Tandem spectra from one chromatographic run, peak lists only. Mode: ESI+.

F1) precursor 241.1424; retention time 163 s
241.141 -- 999
181.050 -- 332
223.134 -- 260
197.127 -- 258
125.096 -- 257
161.096 -- 199
205.121 -- 177
107.087 -- 173
99.043 -- 162
153.088 -- 161
139.075 -- 158
158.079 -- 155
125.058 -- 153
171.116 -- 134

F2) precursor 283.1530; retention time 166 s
283.152 -- 999
265.143 -- 254
205.121 -- 220
95.051 -- 169
209.117 -- 126
267.156 -- 120
281.136 -- 116
247.137 -- 103
178.093 -- 101
126.091 -- 93
263.062 -- 89
135.080 -- 85
266.150 -- 85
212.119 -- 83

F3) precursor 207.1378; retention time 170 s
207.142 -- 999
189.126 -- 473
123.082 -- 454
95.085 -- 435
149.096 -- 420
125.100 -- 394
141.095 -- 386
147.049 -- 367
117.093 -- 360
163.039 -- 333
169.026 -- 325
171.122 -- 288
133.101 -- 265
165.054 -- 257

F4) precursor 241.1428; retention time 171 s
241.141 -- 999
123.078 -- 252
223.133 -- 249
225.148 -- 239
163.111 -- 215
223.103 -- 190
125.097 -- 186
206.125 -- 166
99.042 -- 161
143.106 -- 152
207.138 -- 152
167.107 -- 150
95.086 -- 148
141.090 -- 145

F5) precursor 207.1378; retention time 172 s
207.136 -- 999
163.075 -- 463
166.090 -- 430
149.097 -- 386
95.086 -- 356
189.128 -- 334
133.101 -- 316
113.064 -- 287
153.093 -- 287
111.080 -- 279
160.039 -- 279
155.115 -- 272
200.091 -- 272
165.095 -- 268

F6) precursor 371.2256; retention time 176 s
133.101 -- 999
369.187 -- 935
371.223 -- 833
191.146 -- 639
209.073 -- 639
177.110 -- 569
255.170 -- 569
197.078 -- 542
211.107 -- 505
369.146 -- 494
143.095 -- 478
277.143 -- 473
352.139 -- 446
95.051 -- 435

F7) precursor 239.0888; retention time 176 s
239.090 -- 999
163.112 -- 295
123.081 -- 275
205.122 -- 210
221.119 -- 202
125.095 -- 184
161.095 -- 176
181.088 -- 158
139.076 -- 144
179.046 -- 142
99.043 -- 135
147.082 -- 135
211.075 -- 135
153.096 -- 127

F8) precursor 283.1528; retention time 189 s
283.153 -- 999
265.142 -- 466
183.100 -- 346
225.111 -- 265
247.129 -- 263
143.107 -- 241
109.066 -- 232
266.143 -- 232
165.088 -- 222
184.098 -- 206
281.137 -- 203
95.049 -- 194
123.042 -- 191
189.093 -- 186

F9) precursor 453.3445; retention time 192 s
453.343 -- 999
181.051 -- 165
435.333 -- 154
326.281 -- 153
209.165 -- 151
182.151 -- 149
451.250 -- 143
210.149 -- 141
267.157 -- 126
377.196 -- 100
239.088 -- 100
436.337 -- 86
336.230 -- 85
133.045 -- 83

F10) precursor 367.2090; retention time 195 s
367.209 -- 999
236.137 -- 220
365.188 -- 212
315.191 -- 197
97.066 -- 194
166.085 -- 158
333.202 -- 155
281.150 -- 128
307.173 -- 128
183.121 -- 127
314.138 -- 126
275.162 -- 123
348.220 -- 116
151.048 -- 114

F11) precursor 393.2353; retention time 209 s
205.131 -- 999
89.058 -- 254
171.101 -- 242
391.212 -- 242
129.057 -- 213
373.221 -- 213
391.252 -- 211
206.133 -- 202
121.102 -- 192
183.103 -- 178
375.198 -- 172
211.099 -- 164
245.139 -- 164
149.024 -- 159

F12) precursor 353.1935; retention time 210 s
353.194 -- 999
351.180 -- 965
351.212 -- 617
335.280 -- 196
335.217 -- 176
195.105 -- 163
257.154 -- 149
194.112 -- 145
306.172 -- 142
141.089 -- 140
334.205 -- 136
123.080 -- 133
135.077 -- 132
205.130 -- 129

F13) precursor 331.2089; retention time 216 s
331.208 -- 999
313.164 -- 121
293.174 -- 78
329.200 -- 73
297.228 -- 72
111.078 -- 67
217.120 -- 63
243.084 -- 61
207.139 -- 60
151.112 -- 59
261.191 -- 59
313.200 -- 57
127.115 -- 57
99.082 -- 56

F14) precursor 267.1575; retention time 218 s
267.155 -- 999
249.149 -- 374
249.111 -- 307
209.118 -- 249
147.116 -- 242
125.099 -- 217
231.137 -- 210
123.078 -- 180
137.100 -- 176
191.137 -- 175
111.080 -- 168
197.088 -- 166
97.097 -- 161
191.110 -- 159

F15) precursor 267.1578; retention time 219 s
267.157 -- 999
249.148 -- 420
233.152 -- 255
191.106 -- 197
149.098 -- 194
165.089 -- 192
99.046 -- 187
249.110 -- 179
127.075 -- 172
109.067 -- 170
99.080 -- 167
135.080 -- 167
189.092 -- 155
231.172 -- 152

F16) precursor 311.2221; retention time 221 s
293.210 -- 999
275.199 -- 937
293.174 -- 929
155.107 -- 863
295.191 -- 751
99.044 -- 739
135.081 -- 694
171.120 -- 689
193.161 -- 689
125.098 -- 677
121.099 -- 611
165.124 -- 607
257.189 -- 607
127.109 -- 557

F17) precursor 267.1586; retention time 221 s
267.156 -- 999
231.136 -- 344
251.166 -- 343
249.148 -- 339
99.043 -- 270
207.139 -- 267
209.117 -- 246
249.109 -- 211
233.146 -- 203
165.092 -- 192
191.064 -- 192
125.094 -- 181
205.167 -- 152
250.191 -- 150

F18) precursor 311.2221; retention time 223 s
275.198 -- 999
135.082 -- 841
99.045 -- 813
165.127 -- 813
143.108 -- 743
293.177 -- 716
209.117 -- 697
189.129 -- 674
311.219 -- 669
149.096 -- 655
212.169 -- 627
125.061 -- 614
175.148 -- 609
107.086 -- 558

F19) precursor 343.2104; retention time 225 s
325.194 -- 999
181.052 -- 855
343.208 -- 788
291.193 -- 648
135.081 -- 594
341.159 -- 589
269.142 -- 576
309.210 -- 576
187.094 -- 563
177.089 -- 558
223.134 -- 554
161.099 -- 531
125.061 -- 518
125.097 -- 486

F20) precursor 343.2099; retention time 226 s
343.209 -- 999
325.200 -- 354
289.178 -- 331
111.080 -- 263
181.049 -- 250
291.195 -- 234
307.193 -- 229
99.046 -- 198
119.086 -- 198
153.094 -- 193
137.061 -- 189
323.134 -- 184
183.102 -- 179
341.150 -- 179

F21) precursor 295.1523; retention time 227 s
295.152 -- 999
279.162 -- 163
133.054 -- 154
277.182 -- 147
241.092 -- 121
139.114 -- 118
163.040 -- 112
125.094 -- 111
123.079 -- 108
211.075 -- 103
132.098 -- 101
167.145 -- 100
209.119 -- 98
153.089 -- 90

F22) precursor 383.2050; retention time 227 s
381.188 -- 999
383.205 -- 714
365.191 -- 656
159.081 -- 436
381.229 -- 423
123.042 -- 357
349.197 -- 346
363.180 -- 346
367.185 -- 344
191.105 -- 338
153.054 -- 336
165.088 -- 309
207.136 -- 301
184.074 -- 299

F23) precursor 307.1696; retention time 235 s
273.184 -- 999
307.169 -- 939
131.048 -- 741
107.048 -- 595
135.080 -- 501
173.097 -- 489
287.149 -- 461
105.073 -- 459
233.157 -- 410
305.170 -- 386
107.084 -- 380
174.098 -- 352
95.084 -- 349
99.042 -- 340

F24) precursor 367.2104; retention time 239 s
367.209 -- 999
365.194 -- 995
117.090 -- 672
175.132 -- 601
125.060 -- 416
99.048 -- 355
349.204 -- 353
123.082 -- 342
165.089 -- 340
331.192 -- 318
233.177 -- 309
267.159 -- 309
183.101 -- 287
119.088 -- 246

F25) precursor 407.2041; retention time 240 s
407.203 -- 999
405.190 -- 221
369.215 -- 180
137.095 -- 152
405.224 -- 144
166.092 -- 138
111.078 -- 135
251.126 -- 135
145.088 -- 133
125.064 -- 132
405.140 -- 132
245.138 -- 127
221.117 -- 126
373.184 -- 126

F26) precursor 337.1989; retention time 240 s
337.198 -- 999
335.184 -- 130
319.190 -- 127
109.102 -- 64
320.192 -- 61
302.178 -- 57
172.082 -- 49
187.113 -- 46
273.178 -- 43
285.115 -- 43
117.057 -- 42
192.112 -- 40
109.028 -- 40
133.106 -- 40

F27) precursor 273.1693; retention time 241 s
273.167 -- 999
135.118 -- 494
143.106 -- 301
109.101 -- 290
217.147 -- 288
95.085 -- 282
209.149 -- 267
190.179 -- 222
183.096 -- 214
247.083 -- 212
148.123 -- 207
247.105 -- 191
131.055 -- 188
167.108 -- 188

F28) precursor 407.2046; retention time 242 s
407.206 -- 999
405.188 -- 384
389.192 -- 362
405.251 -- 304
205.126 -- 264
264.133 -- 221
389.218 -- 220
135.079 -- 211
165.088 -- 194
171.104 -- 187
355.164 -- 185
387.198 -- 180
149.092 -- 170
229.151 -- 155

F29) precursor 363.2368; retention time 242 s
345.228 -- 999
217.141 -- 744
137.058 -- 383
203.126 -- 361
125.098 -- 339
346.231 -- 318
347.184 -- 310
151.111 -- 296
165.090 -- 291
171.105 -- 291
227.059 -- 272
347.239 -- 269
93.073 -- 264
218.150 -- 262

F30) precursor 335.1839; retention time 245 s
335.183 -- 999
333.159 -- 77
183.100 -- 71
119.089 -- 58
280.199 -- 49
167.070 -- 48
191.030 -- 47
319.189 -- 47
231.103 -- 42
135.045 -- 39
169.088 -- 39
221.153 -- 39
217.160 -- 39
171.104 -- 38

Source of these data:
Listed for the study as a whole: Homo sapiens, environmental samples
Mass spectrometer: maXis
Preparation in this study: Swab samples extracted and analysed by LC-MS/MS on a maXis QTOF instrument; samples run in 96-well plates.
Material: house wall surface
Title: Amazon skin and environmental samples
Keywords: Amazon, skin, environment
